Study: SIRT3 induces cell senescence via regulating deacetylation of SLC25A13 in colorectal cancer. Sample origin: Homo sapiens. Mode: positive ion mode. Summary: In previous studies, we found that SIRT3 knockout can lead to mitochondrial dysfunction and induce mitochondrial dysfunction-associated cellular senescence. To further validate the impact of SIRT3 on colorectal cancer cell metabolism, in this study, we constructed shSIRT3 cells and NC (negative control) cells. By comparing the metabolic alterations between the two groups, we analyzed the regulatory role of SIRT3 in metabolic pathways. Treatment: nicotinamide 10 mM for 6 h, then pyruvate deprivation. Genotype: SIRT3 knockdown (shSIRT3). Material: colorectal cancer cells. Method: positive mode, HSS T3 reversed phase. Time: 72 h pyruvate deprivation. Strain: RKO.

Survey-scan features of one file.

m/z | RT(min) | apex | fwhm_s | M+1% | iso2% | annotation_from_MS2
292.1011 | 8.13 | 8.4e6 | 4 | 43 | - |
274.0906 | 8.13 | 8.4e6 | 4 | 13 | - | C11H16NO7+
578.3002 | 8.13 | 6.7e6 | 4 | 29 | - |
80.0498 | 8.13 | 6.3e6 | 14 | - | - |
298.1269 | 8.14 | 2.9e7 | 4 | 15 | - | C14H20NO6+
223.1066 | 8.14 | 1.0e7 | 3 | - | - |
268.1165 | 8.14 | 8.8e6 | 3 | - | - |
585.3714 | 8.14 | 8.2e6 | 4 | 34 | - |
280.1165 | 8.14 | 6.3e6 | 4 | - | - | C14H18NO5+
293.1893 | 8.16 | 2.5e7 | 4 | 31 | - |
447.1520 | 8.16 | 1.2e7 | 4 | 20 | - |
290.1875 | 8.16 | 1.1e7 | 4 | 52 | - |
195.1218 | 8.16 | 8.4e6 | 3 | - | - |
217.1036 | 8.16 | 6.5e6 | 3 | - | - |
247.1276 | 8.17 | 2.3e7 | 6 | 11 | - | aspartylleucine, C10H18N2O5 [M+H]+
706.2219 | 8.17 | 9.5e6 | 3 | - | - |
296.1338 | 8.17 | 9.1e6 | 4 | 26 | - |
236.0939 | 8.17 | 8.7e6 | 4 | 8 | 18 | C9H18NO4S+
112.0755 | 8.17 | 8.2e6 | 4 | - | - | C6H10NO+
706.0787 | 8.17 | 8.1e6 | 3 | - | - |
705.9355 | 8.17 | 6.6e6 | 3 | - | - |
220.1169 | 8.19 | 3.6e8 | 3 | 10 | 1 | pantothenic acid, C9H17NO5 [M+H]+
298.0953 | 8.19 | 7.5e7 | 3 | 11 | 5 | 5'-methylthioadenosine, C11H15N5O3S [M+H]+
232.1532 | 8.19 | 2.1e7 | 3 | 12 | - | C11H22NO4+
242.0986 | 8.19 | 1.7e7 | 3 | 9 | - |
392.1464 | 8.19 | 1.1e7 | 3 | 16 | - |
202.1064 | 8.19 | 1.1e7 | 3 | - | - | C9H16NO4+
136.0611 | 8.19 | 8.3e6 | 4 | - | - |
474.1709 | 8.19 | 8.2e6 | 3 | 24 | - |
314.0901 | 8.19 | 8.1e6 | 5 | 13 | - |
413.1393 | 8.20 | 1.7e7 | 3 | 18 | - | N6-Threonylcarbamoyladenosine, C15H20N6O8 [M+H]+
323.5262 | 8.20 | 8.7e6 | 4 | 72 | - |
229.1536 | 8.20 | 6.8e6 | 6 | 14 | - |
294.8596 | 8.21 | 9.2e6 | 4 | 55 | - |
264.0927 | 8.21 | 6.4e6 | 4 | 23 | - |
239.1477 | 8.23 | 7.3e6 | 3 | 10 | - |
218.1377 | 8.24 | 2.4e7 | 6 | 11 | - |
300.1973 | 8.24 | 1.7e7 | 4 | 36 | - |
222.1114 | 8.24 | 6.4e6 | 3 | - | - |
205.0963 | 8.26 | 3.5e8 | 4 | 12 | - |
188.0698 | 8.26 | 3.0e8 | 4 | 12 | - |
146.0594 | 8.26 | 1.6e7 | 4 | 10 | - |
281.1118 | 8.26 | 1.1e7 | 4 | 14 | - | Asp-Phe, C13H16N2O5 [M+H]+
159.0910 | 8.26 | 1.0e7 | 4 | 10 | - | C10H11N2+
118.0649 | 8.26 | 9.0e6 | 4 | - | - | C8H8N+
261.1432 | 8.26 | 9.0e6 | 5 | 11 | 10 | C11H21N2O5+
144.0802 | 8.26 | 8.5e6 | 5 | 11 | - |
132.0803 | 8.26 | 6.6e6 | 4 | - | - |
316.2104 | 8.30 | 3.9e7 | 5 | 18 | 2 | C16H30NO5+
350.2050 | 8.30 | 9.8e6 | 4 | 35 | - |
614.2869 | 8.32 | 8.0e6 | 5 | 58 | - |
246.1689 | 8.33 | 1.3e7 | 6 | 13 | - |
279.1360 | 8.40 | 7.2e6 | 4 | 12 | - |
149.0737 | 8.40 | 6.4e6 | 4 | 6 | - | C5H13N2OS+
377.1437 | 8.41 | 3.6e7 | 5 | 18 | 2 | Riboflavin, C17H20N4O6 [M+H]+
227.1743 | 8.41 | 6.7e6 | 5 | 12 | - | C12H23N2O2+
149.0261 | 8.43 | 6.5e6 | 5 | - | - | C5H9O3S+
416.2259 | 8.44 | 2.2e7 | 5 | 23 | 4 |
192.0680 | 8.49 | 1.7e7 | 4 | 7 | 4 | C7H14NO3S+
144.0649 | 8.49 | 9.9e6 | 5 | 7 | - |
208.0628 | 8.49 | 6.4e6 | 5 | 7 | 5 |
235.1793 | 8.51 | 1.1e7 | 4 | 14 | - | C14H23N2O+
252.1217 | 8.51 | 9.8e6 | 8 | 12 | - | C13H18NO4+
159.0645 | 8.51 | 7.0e6 | 5 | - | - |
114.0911 | 8.54 | 1.9e7 | 5 | 7 | - |
204.1234 | 8.55 | 2.1e7 | 5 | 11 | - |
214.1063 | 8.55 | 8.1e6 | 5 | 10 | - | C10H16NO4+
335.1042 | 8.59 | 1.3e7 | 5 | 17 | 4 | Penicillin G, C16H18N2O4S [M+H]+
453.3413 | 8.67 | 1.4e7 | 5 | 26 | 4 | C24H45N4O4+
84.0810 | 8.72 | 2.7e7 | 11 | - | - | C5H10N+
149.0227 | 8.80 | 1.3e7 | 8 | 9 | - |
83.0607 | 8.80 | 1.1e7 | 36 | - | - |
430.2414 | 8.82 | 6.9e7 | 4 | 24 | 4 | C21H36NO8+
184.0596 | 8.83 | 9.2e6 | 5 | 10 | - | C8H10NO4+
321.5968 | 8.85 | 1.8e7 | 5 | 30 | - |
336.1647 | 8.95 | 1.0e7 | 5 | 16 | - |
84.0810 | 8.96 | 2.7e7 | 10 | - | - | C5H10N+
112.0755 | 9.00 | 1.4e7 | 5 | 6 | - |
194.0802 | 9.01 | 7.6e6 | 5 | 11 | - | C10H12NO3+
218.2103 | 9.06 | 2.3e7 | 4 | 14 | - |
228.1219 | 9.06 | 8.7e6 | 5 | 12 | - | C11H18NO4+
143.1173 | 9.09 | 6.1e6 | 5 | - | - |
84.0810 | 9.12 | 2.5e7 | 8 | - | - | C5H10N+
309.1250 | 9.22 | 1.3e7 | 6 | 15 | 4 |
331.2032 | 9.39 | 3.5e7 | 5 | 18 | 5 | C16H31N2O3S+
166.1054 | 9.39 | 8.9e6 | 5 | 19 | - |
353.1147 | 9.40 | 8.2e7 | 7 | 18 | 4 |
84.0811 | 9.42 | 2.6e7 | 4 | - | - | C5H10N+
243.0864 | 9.45 | 1.1e8 | 5 | 13 | 1 | lumichrome, C12H10N4O2 [M+H]+
265.0681 | 9.45 | 8.9e6 | 5 | 12 | - |
246.2415 | 9.66 | 1.5e8 | 5 | 15 | 1 | C14H32NO2+
111.0201 | 9.66 | 9.7e6 | 61 | - | - |
202.2155 | 9.69 | 1.4e7 | 5 | 12 | - |
262.2363 | 9.74 | 1.7e7 | 5 | 16 | - | C14H32NO3+
83.0606 | 9.77 | 1.5e7 | 57 | - | - |
558.2450 | 9.89 | 8.7e6 | 5 | 27 | - |
84.0810 | 9.92 | 2.7e7 | 6 | - | - |
171.1483 | 10.03 | 5.5e7 | 6 | 10 | - | C9H19N2O+
152.0157 | 10.10 | 6.7e6 | 3 | 11 | 6 |
84.0811 | 10.11 | 3.1e7 | 7 | - | - | C5H10N+
110.0199 | 10.11 | 1.4e7 | 65 | - | - |
216.1947 | 10.13 | 6.4e6 | 6 | 13 | - | C12H26NO2+
84.0810 | 10.18 | 3.1e7 | 12 | - | - | C5H10N+
274.2725 | 10.21 | 1.0e9 | 6 | 17 | 1 |
230.2466 | 10.24 | 1.6e8 | 5 | 15 | 1 |
367.1302 | 10.24 | 2.4e7 | 6 | 19 | 5 |
318.2984 | 10.24 | 2.3e7 | 5 | 17 | - |
290.2673 | 10.28 | 1.1e8 | 4 | 17 | 1 | C16H36NO3+
160.0418 | 10.31 | 1.2e7 | 3 | - | - |
84.0810 | 10.32 | 3.1e7 | 21 | - | - | C5H10N+
335.1041 | 10.34 | 3.6e7 | 6 | 18 | 4 | Penicillin G, C16H18N2O4S [M+H]+
272.2569 | 10.34 | 2.8e7 | 5 | 16 | - | C16H34NO2+
160.0419 | 10.34 | 2.6e7 | 5 | 7 | 4 |
176.0697 | 10.34 | 1.5e7 | 7 | 13 | - | C10H10NO2+
357.0859 | 10.34 | 8.2e6 | 7 | 19 | 3 |
226.1790 | 10.38 | 6.3e7 | 5 | 14 | 1 | C13H24NO2+
244.1895 | 10.38 | 5.7e7 | 5 | 14 | 1 | C13H26NO3+
266.1712 | 10.38 | 2.6e7 | 5 | 13 | - |
83.0606 | 10.40 | 2.0e7 | 6 | - | - |
244.2622 | 10.40 | 8.1e6 | 6 | 15 | - |
438.2955 | 10.42 | 7.8e6 | 54 | 24 | - | LPE O-16:1, C21H44NO6P [M+H]+
288.2881 | 10.46 | 4.6e7 | 8 | 17 | 2 |
304.2829 | 10.51 | 9.4e6 | 5 | 18 | - |
298.2725 | 10.56 | 9.7e6 | 5 | 22 | - |
83.0606 | 10.61 | 2.3e7 | 16 | - | - |
518.3192 | 10.64 | 1.6e7 | 24 | - | - | LPC 16:0, C24H50NO7P [M+Na]+
154.9895 | 10.64 | 8.5e6 | 138 | - | - |
302.3037 | 10.69 | 3.3e8 | 5 | 19 | 2 |
496.3374 | 10.73 | 2.1e8 | 23 | 27 | 5 | LPC 16:0, C24H50NO7P [M+H]+
258.2777 | 10.73 | 4.1e7 | 5 | 17 | - |
318.2985 | 10.73 | 2.6e7 | 5 | 20 | - |
130.0494 | 10.75 | 8.4e6 | 37 | 7 | - |
163.0382 | 10.81 | 7.7e6 | 6 | 10 | - |
300.2881 | 10.84 | 2.6e7 | 5 | 20 | 2 |
282.2775 | 10.86 | 1.8e7 | 28 | 19 | 2 | C18H36NO+
147.0910 | 10.86 | 1.2e7 | 79 | - | - | C9H11N2+
83.0606 | 10.87 | 3.6e7 | 18 | - | - |
316.3192 | 10.89 | 7.7e6 | 8 | 22 | - | C19H42NO2+
84.0810 | 10.90 | 2.8e7 | 19 | - | - | C5H10N+
111.0200 | 10.93 | 1.6e7 | 44 | - | - |
130.0493 | 10.93 | 8.8e6 | 63 | - | - |
304.2981 | 10.95 | 3.0e8 | 5 | 23 | 2 | C21H38N [M]+
187.1254 | 10.99 | 1.2e8 | 4 | 10 | 4 |
199.1795 | 10.99 | 5.3e7 | 5 | 11 | - | C11H23N2O+
203.1202 | 10.99 | 2.7e7 | 7 | 9 | 4 |
524.3690 | 10.99 | 1.9e7 | 28 | - | - |
149.0226 | 11.01 | 1.6e7 | 5 | 10 | - |
352.3050 | 11.01 | 7.2e6 | 5 | 19 | - |
223.0953 | 11.01 | 6.3e6 | 5 | 12 | - |
228.1946 | 11.02 | 3.9e7 | 7 | 14 | - | C13H26NO2+
250.1763 | 11.02 | 9.2e6 | 6 | 14 | - |
111.0200 | 11.05 | 1.6e7 | 8 | - | - |
464.3111 | 11.05 | 1.2e7 | 25 | 26 | 2 | C23H47NO6P+
330.3348 | 11.08 | 9.1e7 | 5 | 21 | 2 | C20H44NO2+
286.3088 | 11.13 | 1.0e7 | 5 | 18 | - |
346.3296 | 11.13 | 7.5e6 | 5 | 21 | - |
111.0200 | 11.16 | 1.6e7 | 13 | - | - |
83.0606 | 11.18 | 3.4e7 | 6 | 5 | - |
356.3502 | 11.19 | 3.1e7 | 5 | 24 | 3 |
112.0177 | 11.19 | 6.6e6 | 80 | - | - |
206.0657 | 11.24 | 6.9e6 | 5 | 8 | 10 | C8H16NOS2+
84.0810 | 11.25 | 2.6e7 | 7 | - | - |
255.1576 | 11.25 | 1.7e7 | 5 | 15 | - | C14H23O4+
522.3530 | 11.28 | 1.6e8 | 20 | 29 | 3 | LPC 18:1, C26H52NO7P [M+H]+
332.3292 | 11.28 | 1.3e8 | 5 | 25 | 3 | C23H42N [M]+
225.1949 | 11.28 | 3.7e7 | 5 | 15 | - | C13H24N2O [M+H]+
544.3344 | 11.28 | 9.7e6 | 20 | 33 | - | LPC 18:1, C26H52NO7P [M+Na]+
84.0811 | 11.34 | 2.6e7 | 5 | - | - | C5H10N+
111.0200 | 11.37 | 1.5e7 | 20 | - | - |
297.1316 | 11.37 | 1.3e7 | 6 | 16 | - | C15H21O6+
431.2041 | 11.37 | 6.5e6 | 5 | 29 | - | C24H31O7+
358.3659 | 11.43 | 2.7e7 | 5 | 23 | 3 | C22H48NO2+
147.0909 | 11.43 | 1.5e7 | 33 | - | - | C9H11N2+
440.4073 | 11.45 | 9.4e6 | 4 | 29 | - | C27H54NO3+
468.3061 | 11.49 | 2.5e7 | 5 | 26 | - | C22H47NO7P+
307.2614 | 11.51 | 1.7e7 | 13 | 21 | 2 |
327.0062 | 11.55 | 2.1e7 | 5 | 9 | 97 |
331.0002 | 11.55 | 7.0e6 | 5 | 10 | 9 |
98.9841 | 11.55 | 6.2e6 | 4 | - | - |
431.2040 | 11.57 | 7.8e6 | 4 | 28 | - | C24H31O7+
297.1316 | 11.57 | 7.3e6 | 5 | 19 | - | C15H21O6+
376.2573 | 11.61 | 2.1e8 | 4 | 23 | 3 |
398.2392 | 11.61 | 1.0e8 | 5 | 23 | 3 |
421.3149 | 11.61 | 9.2e7 | 5 | 25 | 3 |
393.2837 | 11.61 | 8.7e7 | 5 | 21 | 3 |
773.4888 | 11.61 | 2.4e7 | 4 | 44 | 11 |
768.5331 | 11.61 | 8.2e6 | 3 | 55 | - |
500.2744 | 11.61 | 6.5e6 | 5 | 26 | - | LPE 20:5, C25H42NO7P [M+H]+
84.0810 | 11.63 | 3.0e7 | 49 | - | - | C5H10N+
414.2128 | 11.63 | 9.1e6 | 5 | - | - |
490.2876 | 11.63 | 7.0e6 | 7 | 25 | - | LPC 14:0, C22H46NO7P [M+Na]+
468.3061 | 11.64 | 1.3e8 | 5 | 24 | 4 | LPC 14:0, C22H46NO7P [M+H]+
357.2978 | 11.64 | 2.5e7 | 7 | 23 | 2 | MG 18:1, C21H40O4 [M+H]+
339.2874 | 11.64 | 9.4e6 | 8 | 22 | - | C21H39O3+
415.2091 | 11.65 | 2.2e8 | 4 | 27 | 5 |
432.2355 | 11.65 | 4.6e7 | 4 | 27 | 4 |
540.4227 | 11.65 | 2.5e7 | 3 | 31 | 7 | C31H58NO6+
119.0851 | 11.65 | 1.6e7 | 4 | - | - |
482.3579 | 11.65 | 1.4e7 | 16 | 28 | 5 | C24H53NO6P+
281.1367 | 11.65 | 6.9e6 | 4 | 17 | - | C15H21O5+
